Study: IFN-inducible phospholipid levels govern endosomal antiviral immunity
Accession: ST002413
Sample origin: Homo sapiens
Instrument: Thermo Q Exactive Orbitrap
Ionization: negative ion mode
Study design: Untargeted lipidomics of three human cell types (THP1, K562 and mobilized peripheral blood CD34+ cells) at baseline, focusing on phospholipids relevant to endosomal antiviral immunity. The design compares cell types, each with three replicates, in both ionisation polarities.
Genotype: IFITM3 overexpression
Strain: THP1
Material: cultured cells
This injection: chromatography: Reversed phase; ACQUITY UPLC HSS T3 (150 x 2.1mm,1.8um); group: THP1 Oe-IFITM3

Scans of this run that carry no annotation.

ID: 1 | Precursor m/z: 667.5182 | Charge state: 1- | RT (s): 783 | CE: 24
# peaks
83.0489=100
92.0746=30
83.0447=15
556.9221=15
345.6952=15
279.3160=14
478.9635=14
409.7608=14
484.7719=13
233.7640=13
96.0676=12
67.9653=11
89.9459=11

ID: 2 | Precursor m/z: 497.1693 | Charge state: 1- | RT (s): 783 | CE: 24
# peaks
497.1686=100
391.4576=17
92.0745=17
61.9869=16
96.0169=15

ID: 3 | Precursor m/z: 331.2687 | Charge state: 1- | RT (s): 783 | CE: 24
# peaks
331.2686=100
73.9826=13
252.4465=12
220.5399=12
156.0502=11
53.6431=11
59.7344=10
81.1424=10
70.1978=9
51.3999=9
56.7656=8

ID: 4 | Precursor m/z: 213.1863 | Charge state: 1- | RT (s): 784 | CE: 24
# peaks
213.1858=100
180.0337=28
61.9869=27
92.0738=22
180.8587=19
197.9921=18
168.9888=14
179.8574=13
59.0125=11
177.0392=7
132.0474=7

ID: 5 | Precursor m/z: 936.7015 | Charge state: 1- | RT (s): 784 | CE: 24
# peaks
127.0006=100
656.8632=58
808.6661=54
552.9614=53
205.1312=49
640.2728=45
333.9875=42
99.1325=40

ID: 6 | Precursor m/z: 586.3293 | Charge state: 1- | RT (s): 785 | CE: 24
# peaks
61.9870=100
255.2334=10
456.5561=6
301.7514=6
553.5070=6
319.8353=5

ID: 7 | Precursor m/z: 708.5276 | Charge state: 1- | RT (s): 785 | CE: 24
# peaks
61.9870=100
227.2015=31
92.0763=26
92.0708=26
561.1420=16
138.1012=13
297.0102=12
53.0576=12
68.8789=12

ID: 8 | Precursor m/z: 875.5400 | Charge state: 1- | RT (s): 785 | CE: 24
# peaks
61.9870=100
143.9906=54
116.9272=40
116.9714=32
92.0772=28
141.0161=27
83.0236=24
112.9846=16
279.2331=16
216.8298=14
281.2498=14
489.0179=13
730.2296=13
443.2014=13
557.8322=13
70.0569=12
61.0145=9

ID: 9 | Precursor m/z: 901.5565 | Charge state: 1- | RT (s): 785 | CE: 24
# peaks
143.9908=100
116.9271=60
279.2334=44
141.0156=42
868.6562=30
767.9946=27
116.9710=25
70.0246=22

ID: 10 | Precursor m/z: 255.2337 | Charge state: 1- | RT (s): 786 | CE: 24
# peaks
255.2335=100
253.2179=2

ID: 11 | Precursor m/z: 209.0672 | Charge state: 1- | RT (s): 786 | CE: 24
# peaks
209.0668=100
191.0566=36
76.9686=31
119.9615=26
207.0120=23
92.0753=17
163.9520=12
117.9462=11

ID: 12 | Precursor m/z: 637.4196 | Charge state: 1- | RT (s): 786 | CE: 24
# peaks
505.3248=100
506.3238=25
92.0719=24
61.9869=22
350.2743=22
383.8185=20
92.0769=19
